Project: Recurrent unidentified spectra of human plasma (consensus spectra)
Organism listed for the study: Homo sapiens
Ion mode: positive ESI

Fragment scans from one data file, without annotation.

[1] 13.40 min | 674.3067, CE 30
70.0656 (Intensität 14)
96.0811 (Intensität 17)
110.0716 (Intensität 14)
166.1594 (Intensität 83)
183.1493 (Intensität 18)
194.1541 (Intensität 25)
223.1807 (Intensität 47)
251.1756 (Intensität 57)
352.2233 (Intensität 14)
380.2180 (Intensität 63)
396.1764 (Intensität 14)
481.2662 (Intensität 22)
497.2238 (Intensität 39)
509.2604 (Intensität 66)
561.2228 (Intensität 27)
610.3082 (Intensität 100)
611.3112 (Intensität 14)
674.3069 (Intensität 57)

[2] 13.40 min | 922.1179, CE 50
70.0658 (Intensität 100)
72.0814 (Intensität 20)
84.0450 (Intensität 36)
86.0970 (Intensität 50)
101.0716 (Intensität 12)
102.0554 (Intensität 8)
110.0718 (Intensität 57)
141.1027 (Intensität 18)
143.1183 (Intensität 9)
155.0933 (Intensität 11)
157.1341 (Intensität 28)
169.0977 (Intensität 37)
169.1341 (Intensität 15)
171.0770 (Intensität 10)
185.1288 (Intensität 9)
242.1505 (Intensität 9)
266.1254 (Intensität 10)
268.1661 (Intensität 22)

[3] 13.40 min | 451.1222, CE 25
72.0808 (Intensität 1)
110.0712 (Intensität 1)
120.0808 (Intensität 1)
166.0862 (Intensität 1)
187.1078 (Intensität 4)
324.1311 (Intensität 1)
331.1726 (Intensität 1)
451.1218 (Intensität 100)

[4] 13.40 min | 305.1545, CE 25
226.8864 (Intensität 38)
226.9006 (Intensität 42)
227.8871 (Intensität 32)
227.9021 (Intensität 31)
235.8775 (Intensität 28)
253.8722 (Intensität 100)
253.8895 (Intensität 91)

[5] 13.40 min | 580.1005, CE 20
55.0544 (Intensität 5)
70.0654 (Intensität 47)
72.0811 (Intensität 100)
73.0842 (Intensität 5)
74.0602 (Intensität 5)
84.0444 (Intensität 2)
101.0710 (Intensität 2)
173.1286 (Intensität 79)
174.1320 (Intensität 5)
201.1234 (Intensität 41)
202.1270 (Intensität 5)
228.1344 (Intensität 3)
509.2665 (Intensität 23)
509.6020 (Intensität 19)
509.9355 (Intensität 4)
510.2706 (Intensität 5)
538.7556 (Intensität 19)
539.2582 (Intensität 9)

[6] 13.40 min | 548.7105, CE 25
70.0652 (Intensität 73)
72.0809 (Intensität 100)
101.0709 (Intensität 9)
127.0864 (Intensität 9)
155.0815 (Intensität 23)
169.1335 (Intensität 40)
173.1284 (Intensität 59)
197.1284 (Intensität 44)
200.1030 (Intensität 17)
201.1232 (Intensität 49)
226.1551 (Intensität 12)
228.1342 (Intensität 25)
254.1496 (Intensität 31)
296.1963 (Intensität 17)
325.1877 (Intensität 9)
325.2231 (Intensität 22)
353.2182 (Intensität 15)
428.2507 (Intensität 16)

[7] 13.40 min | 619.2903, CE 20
178.2301 (Intensität 1)
264.2688 (Intensität 1)
610.7770 (Intensität 2)
619.2898 (Intensität 100)

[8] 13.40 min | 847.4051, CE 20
201.0875 (Intensität 21)
316.1143 (Intensität 46)
383.1927 (Intensität 24)
387.1513 (Intensität 44)
427.1465 (Intensität 55)
445.1571 (Intensität 31)
488.1977 (Intensität 19)
498.1830 (Intensität 54)
514.1777 (Intensität 19)
516.1933 (Intensität 96)
567.2053 (Intensität 43)
585.2151 (Intensität 88)
603.2255 (Intensität 95)
627.2615 (Intensität 68)
680.2894 (Intensität 21)
698.2988 (Intensität 100)
716.3092 (Intensität 85)
847.4044 (Intensität 56)

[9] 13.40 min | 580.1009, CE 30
55.0544 (Intensität 5)
70.0652 (Intensität 90)
71.0684 (Intensität 4)
72.0809 (Intensität 100)
73.0841 (Intensität 5)
74.0601 (Intensität 6)
84.0444 (Intensität 3)
101.0710 (Intensität 8)
117.1023 (Intensität 3)
129.1022 (Intensität 5)
173.1284 (Intensität 58)
174.1320 (Intensität 4)
201.1232 (Intensität 14)
228.1341 (Intensität 6)
509.2681 (Intensität 3)
538.7556 (Intensität 20)
539.2570 (Intensität 10)
539.7609 (Intensität 4)

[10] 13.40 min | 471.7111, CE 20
70.0652 (Intensität 4)
72.0808 (Intensität 2)
86.0965 (Intensität 8)
104.1070 (Intensität 3)
132.1021 (Intensität 9)
155.0813 (Intensität 2)
184.0730 (Intensität 2)
219.1339 (Intensität 7)
276.1744 (Intensität 10)
277.1780 (Intensität 34)
294.1853 (Intensität 15)
295.1886 (Intensität 41)
296.1915 (Intensität 3)
448.1925 (Intensität 3)
456.7056 (Intensität 55)
457.2068 (Intensität 27)
457.7087 (Intensität 6)
471.7106 (Intensität 100)

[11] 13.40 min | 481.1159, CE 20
86.0964 (Intensität 8)
104.1071 (Intensität 100)
345.1232 (Intensität 54)
346.1275 (Intensität 4)
366.0159 (Intensität 5)
422.0430 (Intensität 13)
425.0894 (Intensität 14)
481.1154 (Intensität 89)

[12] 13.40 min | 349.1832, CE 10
185.0919 (Intensität 2)
349.1830 (Intensität 100)

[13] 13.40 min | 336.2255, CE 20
80.9479 (Intensität 1)
120.0806 (Intensität 1)
130.0648 (Intensität 1)
135.0027 (Intensität 1)
144.0807 (Intensität 1)
149.0234 (Intensität 2)
276.9542 (Intensität 1)
313.2051 (Intensität 1)
336.2255 (Intensität 100)

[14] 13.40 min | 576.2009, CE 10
400.1678 (Intensität 3)
576.2005 (Intensität 100)

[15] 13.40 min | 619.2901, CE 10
367.7576 (Intensität 1)
619.2897 (Intensität 100)

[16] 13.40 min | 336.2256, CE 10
149.0233 (Intensität 1)
313.2047 (Intensität 1)
336.2255 (Intensität 100)

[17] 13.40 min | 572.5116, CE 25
70.0646 (Intensität 62)
72.0803 (Intensität 100)
155.0810 (Intensität 23)
169.1330 (Intensität 34)
173.1279 (Intensität 62)
197.1279 (Intensität 38)
200.1025 (Intensität 20)
201.1229 (Intensität 50)
228.1338 (Intensität 27)
254.1494 (Intensität 29)
296.1963 (Intensität 15)
325.2227 (Intensität 18)
353.2179 (Intensität 14)
420.2343 (Intensität 12)
428.2501 (Intensität 18)
455.7531 (Intensität 11)
509.2671 (Intensität 20)
509.6011 (Intensität 15)

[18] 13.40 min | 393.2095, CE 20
80.9466 (Intensität 1)
149.0222 (Intensität 1)
320.8298 (Intensität 1)
324.8929 (Intensität 1)
338.8406 (Intensität 1)
393.2094 (Intensität 100)

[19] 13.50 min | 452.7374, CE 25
60.0440 (Intensität 3)
70.0648 (Intensität 69)
71.0680 (Intensität 2)
120.0804 (Intensität 6)
157.0967 (Intensität 2)
166.0858 (Intensität 2)
185.0917 (Intensität 4)
254.1609 (Intensität 4)
263.1387 (Intensität 100)
264.1423 (Intensität 13)
312.6660 (Intensität 4)
321.6713 (Intensität 4)
347.1950 (Intensität 3)
350.1707 (Intensität 7)
361.1922 (Intensität 4)
370.1977 (Intensität 5)
370.6992 (Intensität 2)
408.2352 (Intensität 2)

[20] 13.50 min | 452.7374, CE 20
70.0648 (Intensität 32)
120.0804 (Intensität 3)
185.0917 (Intensität 2)
254.1609 (Intensität 4)
263.1387 (Intensität 100)
264.1423 (Intensität 12)
312.6660 (Intensität 3)
321.6713 (Intensität 4)
350.1707 (Intensität 10)
351.1741 (Intensität 1)
356.2001 (Intensität 1)
361.1924 (Intensität 6)
361.6939 (Intensität 2)
370.1977 (Intensität 11)
370.6992 (Intensität 4)
443.7321 (Intensität 4)
444.2335 (Intensität 2)
452.7374 (Intensität 4)

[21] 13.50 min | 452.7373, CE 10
70.0646 (Intensität 1)
254.1608 (Intensität 2)
263.1386 (Intensität 18)
264.1421 (Intensität 2)
350.1707 (Intensität 3)
361.1924 (Intensität 1)
370.1975 (Intensität 4)
370.6988 (Intensität 1)
443.7317 (Intensität 2)
444.2334 (Intensität 1)
452.7371 (Intensität 100)

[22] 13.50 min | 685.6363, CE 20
70.0653 (Intensität 19)
72.0810 (Intensität 28)
173.1285 (Intensität 71)
197.1285 (Intensität 15)
201.1234 (Intensität 100)
228.1342 (Intensität 47)
300.1918 (Intensität 31)
353.2180 (Intensität 15)
420.2345 (Intensität 24)
428.2502 (Intensität 49)
455.7529 (Intensität 58)
456.2543 (Intensität 25)
491.2716 (Intensität 38)
491.7726 (Intensität 18)
519.7825 (Intensität 26)
520.2840 (Intensität 15)
567.9957 (Intensität 16)
611.3129 (Intensität 14)

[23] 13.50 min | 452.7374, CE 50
60.0425 (Intensität 4)
70.0633 (Intensität 100)
71.0666 (Intensität 3)
98.0583 (Intensität 2)
112.0852 (Intensität 8)
120.0791 (Intensität 11)
155.0800 (Intensität 4)
157.1069 (Intensität 3)
195.1116 (Intensität 4)
209.1385 (Intensität 4)
237.1335 (Intensität 6)
254.1603 (Intensität 2)
263.1381 (Intensität 5)
274.1541 (Intensität 2)
361.1865 (Intensität 2)
371.2075 (Intensität 2)
380.2401 (Intensität 2)
408.2347 (Intensität 3)

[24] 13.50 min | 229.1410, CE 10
166.0000 (Intensität 1)
187.9589 (Intensität 1)
187.9852 (Intensität 1)
206.9285 (Intensität 1)
224.9393 (Intensität 1)
229.1410 (Intensität 100)

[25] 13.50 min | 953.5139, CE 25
72.0801 (Intensität 26)
84.0437 (Intensität 5)
101.0702 (Intensität 15)
117.1015 (Intensität 9)
173.1278 (Intensität 58)
174.1312 (Intensität 4)
201.1227 (Intensität 100)
202.1264 (Intensität 9)
211.1071 (Intensität 5)
228.1336 (Intensität 55)
229.1374 (Intensität 5)
255.1696 (Intensität 5)
300.1912 (Intensität 35)
301.1948 (Intensität 5)
317.2176 (Intensität 14)
355.1971 (Intensität 5)
428.2499 (Intensität 19)
763.3971 (Intensität 4)

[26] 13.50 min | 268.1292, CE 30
55.0174 (Intensität 13)
69.0331 (Intensität 5)
70.0647 (Intensität 10)
72.0440 (Intensität 8)
86.0597 (Intensität 91)
114.0546 (Intensität 87)
121.0280 (Intensität 16)
131.0812 (Intensität 100)
160.0754 (Intensität 59)
161.0787 (Intensität 5)
176.0704 (Intensität 53)
204.0653 (Intensität 20)
221.0920 (Intensität 32)
221.9048 (Intensität 6)
222.0762 (Intensität 6)
226.9541 (Intensität 17)
231.1452 (Intensität 5)
244.9647 (Intensität 7)

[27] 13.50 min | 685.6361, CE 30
70.0652 (Intensität 83)
72.0809 (Intensität 68)
101.0709 (Intensität 16)
155.0814 (Intensität 20)
169.1335 (Intensität 49)
173.1284 (Intensität 100)
185.0920 (Intensität 11)
197.1283 (Intensität 57)
201.1232 (Intensität 98)
226.1548 (Intensität 14)
228.1341 (Intensität 41)
254.1497 (Intensität 31)
266.1497 (Intensität 11)
296.1966 (Intensität 18)
300.1916 (Intensität 21)
325.2230 (Intensität 14)
428.2503 (Intensität 17)
483.2556 (Intensität 15)

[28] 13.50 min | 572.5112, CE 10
72.0809 (Intensität 12)
201.1232 (Intensität 29)
306.6705 (Intensität 14)
347.1996 (Intensität 35)
347.7015 (Intensität 13)
356.2052 (Intensität 14)
384.7155 (Intensität 15)
420.2341 (Intensität 32)
420.7361 (Intensität 14)
428.2500 (Intensität 12)
455.7527 (Intensität 72)
456.2536 (Intensität 37)
491.2713 (Intensität 100)
491.7727 (Intensität 48)
492.2738 (Intensität 15)
519.7819 (Intensität 96)
520.2834 (Intensität 54)
520.7847 (Intensität 16)

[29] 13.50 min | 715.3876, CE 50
70.0645 (Intensität 100)
72.0802 (Intensität 38)
84.0438 (Intensität 5)
101.0703 (Intensität 9)
110.0707 (Intensität 6)
115.0860 (Intensität 6)
127.0860 (Intensität 11)
129.1016 (Intensität 10)
155.0809 (Intensität 20)
157.0965 (Intensität 5)
167.0809 (Intensität 7)
169.1329 (Intensität 25)
173.1279 (Intensität 34)
185.0915 (Intensität 5)
197.1279 (Intensität 11)
201.1228 (Intensität 16)
228.1338 (Intensität 7)
254.1494 (Intensität 7)

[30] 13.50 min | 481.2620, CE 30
481.2619 (Intensität 100)
